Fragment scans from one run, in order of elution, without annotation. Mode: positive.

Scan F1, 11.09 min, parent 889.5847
abundant [over 50%]: 169.0237 341.3015. less abundant [15 to 50%]: 435.2798. low abundance [up to 15%]: 112.9993 120.0789 187.0342 191.0398 307.2966 310.2201 339.2798 341.3792 342.3042 343.2953 430.7997 437.2984 459.2781 479.2692 562.3692.

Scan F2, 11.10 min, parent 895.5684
abundant [over 50%]: 459.2789. less abundant [15 to 50%]: 460.2822 461.2914. low abundance [up to 15%]: 113.0011 129.1021 134.9769 169.0266 238.0699 279.0789 330.8730 365.2927 414.9284 457.2581 459.3492 475.2726 823.3140 837.4128 892.4487.

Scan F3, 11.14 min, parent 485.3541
abundant [over 50%]: 485.3558. low abundance [up to 15%]: 140.9782 167.0029 169.0242 184.0148 214.0296 219.1607 220.9358 237.1246 278.9166 350.9806 353.1326 391.1398 451.2382 468.0439 470.4035 482.2624 483.2788.

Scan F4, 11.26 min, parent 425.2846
abundant [over 50%]: 425.2860. low abundance [up to 15%]: 93.0698 95.0903 113.0001 127.1088 127.9596 169.0239 173.1451 189.1286 197.1337 253.8252 295.1964 313.1994 314.2087 314.2773 324.3209 331.2165 418.8040.

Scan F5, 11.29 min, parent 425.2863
abundant [over 50%]: 425.2886. less abundant [15 to 50%]: 169.0265 331.2190. low abundance [up to 15%]: 112.9987 143.0031 143.9786 157.1190 167.0373 174.9864 181.0544 219.0686 251.1441 257.2447 271.1626 295.1931 313.2039 331.0539 423.2647.

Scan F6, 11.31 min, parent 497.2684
abundant [over 50%]: 497.2682. less abundant [15 to 50%]: 113.0000 156.9639 169.0239 441.2216 465.2362. low abundance [up to 15%]: 149.0600 258.9264 268.9378 268.9599 306.9773 306.9989 316.9823 324.9867 443.2263 465.3370 466.2344 467.2342.

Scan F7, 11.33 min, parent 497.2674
abundant [over 50%]: 465.2314 497.2661. less abundant [15 to 50%]: 112.9989 156.9627 169.0236 221.0421 310.9842 441.2167 466.2403. low abundance [up to 15%]: 212.9847 258.9684 288.9752 306.9475 316.3904 442.2143 443.2289 463.2236 465.0844.

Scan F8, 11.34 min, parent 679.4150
abundant [over 50%]: 679.4160. low abundance [up to 15%]: 144.0736 181.1100 229.1582 252.8758 254.1164 260.8592 324.1902 327.2318 346.8858 351.2484 352.2532 371.2552 373.2216 375.2256 481.2612 616.9008 676.3966.

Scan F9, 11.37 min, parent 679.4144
abundant [over 50%]: 679.4150. less abundant [15 to 50%]: 351.2459. low abundance [up to 15%]: 111.0428 124.0814 136.0594 183.1462 222.9481 240.8310 246.0631 334.1762 337.1643 339.1748 342.8344 376.9058 475.2478 538.2985 557.1433 677.4745.

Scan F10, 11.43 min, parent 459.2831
abundant [over 50%]: 191.0052 459.2828. less abundant [15 to 50%]: 113.0004 134.9805 367.3105. low abundance [up to 15%]: 77.1059 149.1374 158.9653 184.0735 233.0140 260.0927 277.1389 295.1664 316.2033 365.2999 375.2252 429.2784 457.2668.

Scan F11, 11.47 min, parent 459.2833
abundant [over 50%]: 191.0055 459.2819. less abundant [15 to 50%]: 134.9812 145.9840 169.0237 365.3026. low abundance [up to 15%]: 112.9985 113.0586 185.0087 211.9223 220.0107 233.0474 276.8709 331.9979 342.3085 428.3030 457.2669 457.3433.

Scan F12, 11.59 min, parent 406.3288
abundant [over 50%]: 360.3208. less abundant [15 to 50%]: 137.0023 155.0123 239.0385 339.2209 361.3223 406.3246. low abundance [up to 15%]: 77.8865 107.0290 113.0005 162.9958 169.0258 211.0421 313.1396 333.1693 345.2390 358.2305 404.3161.

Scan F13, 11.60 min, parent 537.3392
abundant [over 50%]: 537.3390. less abundant [15 to 50%]: 425.2178 477.3162 535.3211. low abundance [up to 15%]: 186.9293 213.0768 257.2455 265.2526 295.0836 313.0860 363.1734 365.1921 423.1938 426.2245 441.2127 478.3147 497.2821 535.3875.

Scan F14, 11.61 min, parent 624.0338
abundant [over 50%]: 622.0301. low abundance [up to 15%]: 477.9896 540.0048 558.0154.

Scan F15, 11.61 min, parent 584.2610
abundant [over 50%]: 299.1381. less abundant [15 to 50%]: 286.1301 300.1410. low abundance [up to 15%]: 271.1425 287.1324 297.1230 301.1477 584.2584.

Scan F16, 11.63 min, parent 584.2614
abundant [over 50%]: 299.1390. less abundant [15 to 50%]: 286.1297 300.1425. low abundance [up to 15%]: 271.1095 271.1451 287.1335 297.1222 558.0125 584.2630.

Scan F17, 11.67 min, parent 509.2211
abundant [over 50%]: 509.2218. low abundance [up to 15%]: 113.0003 134.9559 163.1480 169.0247 234.1124 237.1103 261.0781 291.0050 311.9904 341.3040 350.0236 356.9599 393.4662 395.3447 408.2425 494.2681 507.3309.

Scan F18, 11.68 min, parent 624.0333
abundant [over 50%]: 622.0298. low abundance [up to 15%]: 477.9887 540.0051 558.0156.

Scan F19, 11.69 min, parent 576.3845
abundant [over 50%]: 576.3840. less abundant [15 to 50%]: 133.0876 204.9492 242.9553 268.9647 284.9602 339.2140 574.4460. low abundance [up to 15%]: 124.0839 140.9841 166.0883 194.1286 232.1231 238.9595 298.1102 299.0385 301.1380 369.3386.

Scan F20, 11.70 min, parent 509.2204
abundant [over 50%]: 509.2188. low abundance [up to 15%]: 97.0994 104.9701 113.0038 135.0067 160.9768 169.0260 177.1120 190.0141 209.1881 211.0668 215.0038 226.9403 323.1516 341.3202 346.9991 395.3568 424.7400.

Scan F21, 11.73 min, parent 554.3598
abundant [over 50%]: 554.3568. less abundant [15 to 50%]: 135.1183 169.0203 177.1096. low abundance [up to 15%]: 113.0052 133.0818 161.0363 166.0909 180.9111 181.0261 229.9275 247.9418 255.7934 265.2452 271.9359 362.1343 379.2039 497.2622.

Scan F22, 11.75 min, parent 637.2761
abundant [over 50%]: 581.2155. less abundant [15 to 50%]: 147.1098 337.0077 393.0685 525.1557 582.2190 637.2760. low abundance [up to 15%]: 141.0613 148.1163 227.0373 239.0337 295.0988 338.0095 394.0687 469.0958 526.1605 583.2225 635.3445.

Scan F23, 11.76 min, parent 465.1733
abundant [over 50%]: 112.9945 465.1739. less abundant [15 to 50%]: 169.0182. low abundance [up to 15%]: 77.9743 149.0412 159.9574 184.9991 186.9970 198.9938 215.0351 238.9919 283.0515 286.8397 286.9743 306.9343 343.1915 462.7485 463.2824.

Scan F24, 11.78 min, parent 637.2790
abundant [over 50%]: 581.2187. less abundant [15 to 50%]: 337.0099 393.0699 525.1581 582.2219 637.2799. low abundance [up to 15%]: 147.1106 148.1125 227.0367 239.0353 295.0932 338.0108 339.0143 394.0718 469.0947 470.1038 526.1614 583.2224.

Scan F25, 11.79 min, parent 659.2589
abundant [over 50%]: 659.2593. low abundance [up to 15%]: 136.0566 175.1240 176.1356 207.7764 233.1599 236.1163 241.0409 269.9518 280.1410 283.8528 288.9389 391.1330 494.2661 582.2290 583.2335 613.1263 616.1620.

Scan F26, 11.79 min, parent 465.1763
abundant [over 50%]: 112.9949 169.0182 465.1764. less abundant [15 to 50%]: 463.2834. low abundance [up to 15%]: 130.0861 170.0187 172.9920 198.9303 216.9057 230.8921 238.0544 244.8891 245.0695 255.0784 285.9564 286.0539 294.3045 427.3409.

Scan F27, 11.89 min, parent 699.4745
abundant [over 50%]: 699.4744. less abundant [15 to 50%]: 505.3365 660.2812 660.3151. low abundance [up to 15%]: 110.0690 235.1673 268.1070 280.1520 287.1375 304.8582 382.2037 385.1707 410.3493 411.8244 444.3965 561.3555 656.0172 659.2861.

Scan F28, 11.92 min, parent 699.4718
abundant [over 50%]: 699.4715. low abundance [up to 15%]: 135.0250 156.9667 157.0838 166.0858 226.1113 236.1376 253.2017 324.1956 345.1305 364.1574 389.2472 426.2431 435.3290 505.3388 575.1154 642.1915 666.9677.

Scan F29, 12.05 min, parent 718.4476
abundant [over 50%]: 718.4507. less abundant [15 to 50%]: 184.0716 486.2771 486.3227 546.3069 547.3032 606.3273 658.4317. low abundance [up to 15%]: 107.0863 109.0992 232.1681 300.9246 346.8986 359.9851 436.7360 440.7872 586.2662 599.4169.

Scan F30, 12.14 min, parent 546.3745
abundant [over 50%]: 546.3745. less abundant [15 to 50%]: 434.2469 435.2509. low abundance [up to 15%]: 111.1141 164.0528 174.1244 177.1064 188.0176 232.9805 234.8990 274.9095 304.1096 416.2334 417.2359 432.2357 435.3080 543.4109 544.3597.

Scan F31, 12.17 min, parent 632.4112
abundant [over 50%]: 632.4096. less abundant [15 to 50%]: 460.2649 520.2852 572.3885. low abundance [up to 15%]: 244.1302 291.2319 308.1550 345.2259 348.1360 438.1412 458.2484 461.2650 518.2702 521.2944 570.3671 573.3943 630.3936 630.4576.

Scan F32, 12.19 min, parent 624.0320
abundant [over 50%]: 622.0291. low abundance [up to 15%]: 393.9691 477.9872 540.0046 558.0152.

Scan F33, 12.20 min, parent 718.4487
abundant [over 50%]: 718.4481. less abundant [15 to 50%]: 184.0730 547.3018 658.4247 659.4242 716.4240. low abundance [up to 15%]: 175.1357 233.1765 329.2455 331.2186 334.1634 389.2447 486.2890 505.3377 506.3354 546.3025 656.4134 660.4361.

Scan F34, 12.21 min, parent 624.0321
abundant [over 50%]: 622.0284. low abundance [up to 15%]: 393.9683 477.9877 540.0042 558.0161.

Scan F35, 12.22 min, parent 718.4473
abundant [over 50%]: 718.4455. less abundant [15 to 50%]: 184.0724 447.2939 546.2980 563.3762 598.4046 658.4261 716.4327. low abundance [up to 15%]: 186.1252 334.1627 371.2390 486.2900 505.3323 606.3300 621.4171 659.4320 679.4611 715.4515.

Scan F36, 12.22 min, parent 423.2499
abundant [over 50%]: 173.0110 174.9895 181.0508 189.0041. less abundant [15 to 50%]: 116.9861 131.0005 153.0227 155.0384 158.9944 160.9904 170.9959 172.9910 185.0098 195.0645 199.0256 213.0424 341.1965 359.2058.

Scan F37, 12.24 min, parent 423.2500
abundant [over 50%]: 158.9932 170.9934 173.0105 174.9882 187.0226 189.0063 341.1965 359.2097. less abundant [15 to 50%]: 116.9832 167.0292 176.9836 177.0024 181.0525 184.9838 185.0090 190.9996 199.0051 199.0205.

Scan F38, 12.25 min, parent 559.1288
abundant [over 50%]: 559.1298. less abundant [15 to 50%]: 226.0448 227.0406 268.9979. low abundance [up to 15%]: 146.0896 149.0573 169.0244 175.0360 223.9494 224.0698 225.0564 228.0291 232.0682 355.0788 357.0594 439.1154 446.1117 557.3931.

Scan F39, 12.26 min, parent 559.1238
abundant [over 50%]: 559.1253. less abundant [15 to 50%]: 285.0006 357.0646 557.4329. low abundance [up to 15%]: 93.0709 144.0295 165.9948 177.1659 223.0620 250.2005 269.9905 283.0459 297.9881 311.1418 335.7797 393.1785 524.8207 557.3546.

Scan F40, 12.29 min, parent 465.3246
abundant [over 50%]: 112.9985 169.0223. less abundant [15 to 50%]: 174.9849. low abundance [up to 15%]: 113.0271 116.9833 158.9777 162.9877 170.0229 177.0015 179.9853 185.0040 189.0061 197.0243 255.0543 341.1960 359.1978 462.3930 463.3576.

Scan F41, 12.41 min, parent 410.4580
abundant [over 50%]: 410.4598. low abundance [up to 15%]: 112.9985 161.1286 166.0556 169.0144 184.0706 185.0022 190.9968 204.0877 205.1902 242.2518 242.2783 271.0728 298.1266 348.3124 351.2567 359.2517 408.2786.

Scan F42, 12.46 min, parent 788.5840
abundant [over 50%]: 184.0666. less abundant [15 to 50%]: 185.0686 605.5208. low abundance [up to 15%]: 123.1157 155.0246 218.9514 220.7995 265.2473 266.2518 319.2460 344.1705 352.1781 357.9010 359.1506 459.2565 584.7351 606.5332 788.5897.

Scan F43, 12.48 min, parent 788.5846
abundant [over 50%]: 184.0661. less abundant [15 to 50%]: 605.5272 606.5244. low abundance [up to 15%]: 68.9116 127.1432 185.0720 188.0899 211.0909 248.9438 286.9898 339.2764 352.2676 421.2249 459.2713 484.7852 603.5040 604.5153 788.5737.

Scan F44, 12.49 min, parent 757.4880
abundant [over 50%]: 184.0660 757.4901. less abundant [15 to 50%]: 169.0439 175.1259 188.9988 279.8156 337.3493 361.1498 378.3021 416.2503 430.2601 447.2762 449.2584 505.3112 537.0762 560.7936 642.7779 655.0975.

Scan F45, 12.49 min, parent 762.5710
abundant [over 50%]: 184.0653. low abundance [up to 15%]: 53.0202 124.9954 141.1276 158.0812 186.0645 219.9037 265.1275 354.9251 449.2306 529.7676 577.4900 630.4305 757.9811 759.4770 759.5892 760.6085 762.5632.

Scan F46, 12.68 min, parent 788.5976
abundant [over 50%]: 184.0696. less abundant [15 to 50%]: 605.5321 606.5336 786.5221 787.0291. low abundance [up to 15%]: 112.0881 160.0891 163.1417 185.0714 290.9677 341.2965 352.2795 353.2759 393.0708 526.2034 603.5210 604.5459 788.5984.

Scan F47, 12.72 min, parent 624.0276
abundant [over 50%]: 622.0253. low abundance [up to 15%]: 393.9692 455.9844 477.9850 540.0021 558.0120.

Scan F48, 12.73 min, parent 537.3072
abundant [over 50%]: 537.3055. less abundant [15 to 50%]: 535.3221. low abundance [up to 15%]: 104.1118 144.1087 174.0687 175.1430 238.9242 246.8889 252.9600 254.9430 265.1195 284.8073 284.9869 295.1820 298.0028 366.7011 413.1665 450.1111.

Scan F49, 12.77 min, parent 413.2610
abundant [over 50%]: 301.1368 413.2610. less abundant [15 to 50%]: 171.0024 189.0128 302.1414. low abundance [up to 15%]: 91.0548 116.0529 155.0063 172.0178 176.0060 190.0240 197.1791 202.9964 217.0347 237.9959 249.7883 328.9373 410.4664.

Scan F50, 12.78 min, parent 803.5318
abundant [over 50%]: 413.2605. less abundant [15 to 50%]: 414.2639. low abundance [up to 15%]: 301.1364.

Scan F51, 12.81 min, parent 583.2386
abundant [over 50%]: 583.2377. low abundance [up to 15%]: 48.0165 103.0260 113.0628 224.9440 235.1183 256.1930 267.0793 282.8362 282.9867 303.0974 342.1906 393.9663 407.0056 413.2752 414.2643 558.0175 581.4103.

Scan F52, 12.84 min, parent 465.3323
abundant [over 50%]: 112.9998 169.0260. less abundant [15 to 50%]: 294.3136. low abundance [up to 15%]: 109.0101 123.0255 131.0861 139.0155 157.0292 171.0149 175.0205 177.0036 185.0096 211.9775 229.9296 273.0905 300.0637 313.3400 330.2403.

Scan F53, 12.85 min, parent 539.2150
abundant [over 50%]: 539.2144. low abundance [up to 15%]: 153.1629 157.0832 162.9065 175.1262 180.9531 189.0310 192.1070 213.1025 214.9782 215.0219 232.8724 265.1026 284.9744 313.1721 324.9633 377.0695 489.8600.

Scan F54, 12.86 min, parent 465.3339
abundant [over 50%]: 113.0008 169.0246. less abundant [15 to 50%]: 173.0072. low abundance [up to 15%]: 115.0759 151.0131 156.9823 162.9044 165.1119 181.0594 194.9109 206.0325 229.0480 292.2957 295.9947 331.2245 341.1964 343.1857 396.2401.

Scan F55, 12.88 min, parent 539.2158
abundant [over 50%]: 539.2160. low abundance [up to 15%]: 119.0549 149.0438 191.0978 199.0067 220.9922 256.9178 268.9455 289.7771 323.9081 326.9273 360.9124 457.3188 458.1822 492.2358 499.4150 536.3189 537.3050.

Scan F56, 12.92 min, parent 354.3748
abundant [over 50%]: 284.2967 354.3752. less abundant [15 to 50%]: 184.0742. low abundance [up to 15%]: 52.0114 80.0314 111.1194 116.9736 125.0013 140.1440 147.0802 157.0206 158.1615 158.9644 188.9037 254.8739 285.3025 308.1673 309.2220.

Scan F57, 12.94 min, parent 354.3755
abundant [over 50%]: 284.2968 354.3760. less abundant [15 to 50%]: 285.3005. low abundance [up to 15%]: 115.9620 130.1176 143.9181 148.0864 157.0210 170.1549 182.0499 184.0748 184.8986 230.1434 233.9069 295.1642 297.1577 298.8906 329.4101.

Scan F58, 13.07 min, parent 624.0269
abundant [over 50%]: 622.0229. low abundance [up to 15%]: 477.9819 540.0000 558.0104.

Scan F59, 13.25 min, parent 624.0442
abundant [over 50%]: 622.0405. low abundance [up to 15%]: 393.9776 477.9957 540.0147 558.0246.

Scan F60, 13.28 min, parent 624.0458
abundant [over 50%]: 622.0408. low abundance [up to 15%]: 393.9772 455.9939 476.0008 477.9972 540.0146 558.0250.

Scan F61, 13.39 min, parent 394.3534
abundant [over 50%]: 394.3531. low abundance [up to 15%]: 134.0983 135.1024 282.2275 322.2577 323.2648 324.2660.

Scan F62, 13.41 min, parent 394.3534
abundant [over 50%]: 394.3534. less abundant [15 to 50%]: 134.0986. low abundance [up to 15%]: 106.0659 135.1018 322.2573 323.2655 324.2670.

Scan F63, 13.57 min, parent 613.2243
abundant [over 50%]: 613.2231. low abundance [up to 15%]: 89.8900 137.1056 168.0339 191.0778 195.0577 206.0892 211.1046 223.0584 324.8041 384.2732 431.2072 448.2925 493.9966 557.2355 565.2315 586.3655 596.0463.

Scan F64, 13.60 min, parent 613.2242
abundant [over 50%]: 613.2222. low abundance [up to 15%]: 130.9114 139.0723 146.9179 148.0404 149.0773 162.0508 165.0019 177.0329 191.0941 225.0636 270.9427 284.8288 308.8831 352.2051 410.7549 466.9628 585.8116.

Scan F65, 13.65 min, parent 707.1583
abundant [over 50%]: 707.1544. low abundance [up to 15%]: 104.0054 157.1065 186.0849 203.0948 223.0562 282.0393 284.9995 297.0847 300.0536 343.0107 355.0596 356.0599 360.0191 372.0987 429.0813 495.0254 704.7983.

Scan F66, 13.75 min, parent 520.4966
abundant [over 50%]: 264.2640. less abundant [15 to 50%]: 252.2588 265.2614 282.2747 351.2430. low abundance [up to 15%]: 172.2097 182.1010 190.8920 200.8570 233.0830 339.9752 347.1671 367.7979 368.1220 375.0343 481.2928 483.3038 517.4202.

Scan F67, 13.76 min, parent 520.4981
abundant [over 50%]: 264.2635. less abundant [15 to 50%]: 252.2631 265.2653 282.2730. low abundance [up to 15%]: 155.0524 184.8859 226.9483 241.9543 265.1777 270.9186 283.2750 284.8242 326.1437 476.2329 517.3296 517.3658 518.3134 520.5010.

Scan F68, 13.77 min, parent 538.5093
abundant [over 50%]: 264.2630. less abundant [15 to 50%]: 265.2660 282.2728. low abundance [up to 15%]: 252.2632 256.2564.

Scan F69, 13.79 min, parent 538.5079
abundant [over 50%]: 264.2632. less abundant [15 to 50%]: 252.2633 265.2656. low abundance [up to 15%]: 282.2733 283.2757.

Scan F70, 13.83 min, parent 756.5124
abundant [over 50%]: 756.5120. less abundant [15 to 50%]: 154.0785 173.1472 174.0324 184.8902 185.1281 253.8238 285.8143 319.2553 327.1851 349.2288 426.8360 601.4072 673.3983 677.5001 717.2698 736.6815 754.9971.

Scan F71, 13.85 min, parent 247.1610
abundant [over 50%]: 124.0825. less abundant [15 to 50%]: 107.0583 125.0876 148.0823. low abundance [up to 15%]: 108.0925 130.0727 137.0836 149.0666 149.0860 163.0965 165.1077 179.1193 189.1026 189.1250 190.0897 191.0928 212.8742 231.1533.

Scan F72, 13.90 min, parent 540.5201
abundant [over 50%]: 264.2617. less abundant [15 to 50%]: 252.2624 265.2627 282.2733 284.2868 522.5112. low abundance [up to 15%]: 123.1131 205.0840 255.2786 256.2596 257.2555 266.2794 283.2729 285.2903 302.2943 504.5118 505.5143 523.5158.

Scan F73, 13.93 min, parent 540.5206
abundant [over 50%]: 264.2610 522.5110. less abundant [15 to 50%]: 256.2562 265.2659 266.2756 282.2730 284.2882 523.5126. low abundance [up to 15%]: 95.0844 205.0895 252.2610 264.3047 285.2931 303.2985 327.2197 520.4928 524.5070 537.2263.

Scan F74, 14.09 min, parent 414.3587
abundant [over 50%]: 414.3578. low abundance [up to 15%]: 107.9675 116.0485 117.8413 117.9730 159.1062 184.8855 220.0869 227.1162 230.1398 231.1148 239.9581 287.9289 320.2542 323.1527 329.9992 361.7495 399.3431.

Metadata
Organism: Homo sapiens
Acquired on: maXis
Study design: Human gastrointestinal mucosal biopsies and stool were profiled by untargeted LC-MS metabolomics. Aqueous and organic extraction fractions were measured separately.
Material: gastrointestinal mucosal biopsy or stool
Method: aqueous extract, maXis
Project: Human dataset
Keywords: Human, Gastrointestinal tract
